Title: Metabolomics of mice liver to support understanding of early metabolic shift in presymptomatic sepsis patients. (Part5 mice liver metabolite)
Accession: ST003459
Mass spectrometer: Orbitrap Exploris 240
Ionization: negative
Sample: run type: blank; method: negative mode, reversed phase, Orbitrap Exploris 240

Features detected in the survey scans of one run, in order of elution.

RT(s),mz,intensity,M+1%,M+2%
306,227.905,5.9e4,-,-
310,482.790,6.9e4,35,-
310,252.830,2.6e4,-,-
311,338.859,9.7e4,-,-
312,533.774,5.1e4,-,-
312,451.791,2.7e4,-,-
312,601.688,2.1e4,-,-
314,218.868,2.9e4,-,-
315,223.840,3.4e4,-,-
315,375.843,3.6e4,-,-
315,210.867,3.0e4,-,-
315,180.879,2.4e4,-,-
316,318.798,5.5e4,-,-
317,133.907,8.6e4,-,-
317,216.870,4.0e4,-,-
317,191.932,2.4e4,-,-
317,229.902,2.3e4,-,-
317,214.880,3.0e4,-,-
318,255.822,8.1e4,-,-
318,328.828,7.3e4,-,-
318,466.817,3.7e4,-,-
318,227.879,2.2e4,-,-
319,259.816,3.0e4,-,-
319,176.979,2.4e4,-,-
320,184.856,2.6e4,-,-
320,299.825,2.2e4,-,-
321,203.886,7.6e4,-,-
321,163.897,3.0e4,-,-
321,269.877,2.4e4,-,-
322,195.811,9.4e4,-,-
322,283.856,8.8e4,-,-
322,165.844,7.4e4,-,-
322,279.906,7.4e4,-,-
322,230.843,7.3e4,-,-
322,285.853,5.9e4,-,-
322,199.805,5.1e4,-,-
322,119.908,5.1e4,-,-
322,185.875,4.5e4,-,-
322,285.909,4.3e4,-,-
322,150.877,4.3e4,-,-
